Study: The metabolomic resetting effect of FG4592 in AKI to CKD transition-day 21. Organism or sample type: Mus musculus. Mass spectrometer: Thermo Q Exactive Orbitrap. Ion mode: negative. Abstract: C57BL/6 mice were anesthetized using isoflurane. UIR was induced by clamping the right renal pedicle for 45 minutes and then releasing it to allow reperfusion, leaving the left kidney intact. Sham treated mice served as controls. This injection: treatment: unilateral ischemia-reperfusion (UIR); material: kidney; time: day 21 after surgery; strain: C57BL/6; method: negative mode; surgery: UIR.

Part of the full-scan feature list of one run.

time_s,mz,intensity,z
402,184.097,2.2e5,1
402,163.039,1.3e5,-
403,172.829,3.5e4,-
404,143.914,3.7e5,-
404,135.044,1.8e5,1
405,197.048,2.0e5,1
406,278.107,3.9e4,-
406,241.038,2.6e4,-
407,247.028,1.4e5,-
407,954.471,3.2e4,3
408,112.984,5.5e5,-
408,117.018,2.5e5,-
408,218.082,1.1e5,-
408,230.997,5.8e4,-
408,172.946,4.0e4,-
408,228.124,3.6e4,-
409,295.130,2.7e4,-
409,336.019,6.3e4,-
409,299.089,5.2e4,-
409,467.189,5.1e4,-
409,473.194,3.3e4,-
409,357.062,3.1e4,-
409,404.193,6.8e5,1
409,351.964,5.5e5,1
409,349.963,4.2e5,-
409,347.964,2.6e5,-
409,350.966,1.9e5,-
409,348.965,1.3e5,-
409,355.967,9.9e4,-
409,116.973,3.6e4,-
410,236.912,2.1e5,1
410,196.941,3.0e4,-
411,232.918,6.8e5,1
411,112.984,5.1e5,-
411,87.007,4.6e5,-
411,116.070,4.6e5,-
411,134.046,4.4e5,-
411,160.964,4.9e4,-
411,124.955,3.7e4,-
411,245.093,3.3e4,-
411,126.952,2.7e4,-
411,160.050,3.0e4,-
412,272.024,2.5e4,-
412,134.893,7.2e5,-
412,231.077,6.2e5,1
412,158.977,5.9e5,-
413,274.166,5.1e4,-
413,218.996,2.7e4,-
414,203.001,3.0e4,-
415,202.017,2.1e5,1
415,699.850,2.6e4,2
417,158.977,5.7e5,-
417,112.984,5.7e5,-
417,134.046,4.5e5,-
417,143.914,3.7e5,-
417,268.029,3.7e4,-
418,116.070,4.6e5,-
418,125.034,2.0e5,-
420,112.984,5.4e5,-
420,143.914,3.8e5,-
420,117.018,2.6e5,1
420,243.036,4.4e4,-
421,179.034,3.5e4,-
421,197.030,7.6e4,-
421,243.044,7.2e4,-
421,333.029,3.8e4,-
422,239.997,4.0e4,-
422,166.017,3.0e4,-
423,158.977,5.6e5,-
423,116.070,4.6e5,-
423,130.050,2.1e5,1
423,418.209,3.9e4,-
423,151.025,2.5e5,-
423,261.135,5.4e4,-
423,279.990,2.6e4,-
423,226.027,3.2e4,-
424,215.128,6.1e4,-
424,296.980,4.2e4,-
424,132.029,3.1e4,-
424,152.045,2.6e4,-
424,242.140,9.1e4,-
424,210.994,4.7e4,-
424,274.924,1.6e5,-
424,272.927,1.3e5,-
424,275.104,1.2e5,1
424,276.920,9.8e4,-
424,484.890,7.0e4,-
424,228.124,6.7e4,-
424,416.193,6.2e4,-
424,486.887,5.0e4,-
424,243.171,4.8e4,-
424,238.946,4.2e4,-
424,321.869,4.2e4,-
424,299.945,4.0e4,-
424,455.070,3.9e4,-
424,236.949,3.7e4,-
424,488.884,2.9e4,-
425,319.872,4.8e4,-
425,301.942,4.2e4,-
425,482.893,3.1e4,-
425,490.133,2.6e4,-
427,158.977,5.4e5,-
427,112.984,5.3e5,-
427,261.125,3.2e4,-
427,313.100,3.9e5,1
427,340.119,3.1e5,1
427,277.123,2.6e5,1
427,361.085,5.8e4,-
428,305.147,2.6e4,-
429,215.001,2.0e5,1
431,219.123,4.4e4,-
431,116.927,7.2e5,-
431,158.977,5.9e5,-
431,116.070,4.9e5,-
431,172.829,3.8e4,-
431,326.088,3.6e4,-
431,215.082,3.1e4,-
432,189.112,7.0e4,-
432,181.991,2.6e4,-
433,332.162,7.5e4,-
433,149.993,3.3e5,1
433,280.123,1.1e5,1
433,170.832,6.9e4,-
433,430.209,4.1e4,-
434,143.914,4.1e5,-
434,206.082,2.0e5,1
435,184.097,7.2e4,-
435,242.140,3.5e4,-
435,215.936,2.8e4,-
436,339.969,3.0e4,-
436,116.070,4.4e5,-
436,117.018,2.8e5,-
436,143.914,3.6e5,-
436,134.060,6.5e4,-
437,190.050,3.7e4,-
438,245.012,2.6e4,-
439,158.977,5.2e5,-
439,145.049,1.9e5,-
439,177.030,2.7e4,-
440,263.067,2.8e4,-
440,116.070,4.8e5,-
440,153.018,2.3e5,1
440,185.962,9.7e4,-
440,210.077,3.5e4,-
440,280.974,2.9e4,-
440,677.351,2.6e4,-
441,112.984,5.6e5,-
441,158.977,5.1e5,-
441,143.914,4.0e5,-
441,130.050,2.2e5,-
441,213.040,3.4e4,-
441,273.128,1.5e5,1
441,232.119,7.1e4,-
441,744.910,3.4e4,2
442,143.070,5.5e4,-
442,146.081,4.1e4,-
442,391.125,3.4e4,-
442,243.124,2.7e4,-
443,332.059,2.5e5,1
443,359.078,1.0e5,-
443,296.083,9.7e4,-
443,379.005,4.9e4,-
443,244.997,3.9e4,-
443,134.046,6.3e5,-
443,422.995,3.1e4,-
443,112.984,5.3e5,-
443,291.182,3.7e4,-
444,261.044,4.1e4,-
445,157.930,4.0e4,-
445,213.963,5.7e4,-
446,116.070,5.0e5,-
446,243.077,8.8e4,1
447,291.003,2.7e4,-
447,116.070,5.1e5,-
449,112.984,5.7e5,-
449,242.908,5.2e5,-
449,240.911,4.2e5,-
449,269.927,3.3e5,-
449,267.930,3.2e5,-
449,244.905,2.5e5,-
449,133.024,1.5e5,-
449,199.996,1.4e5,2
449,271.925,1.2e5,-
449,87.018,1.2e5,-
449,252.937,8.6e4,-
449,246.902,4.3e4,-
449,290.893,2.9e4,-
449,254.934,2.8e4,-
449,141.920,2.6e4,-
450,250.940,8.4e4,-
450,446.083,6.6e4,2
450,272.054,2.5e4,-
450,160.076,1.5e5,-
450,303.992,6.9e4,-
450,387.203,6.5e4,-
450,247.155,3.1e4,-
450,412.006,2.6e4,-
451,272.908,3.1e4,-
452,117.018,2.6e5,-
452,245.093,9.0e4,-
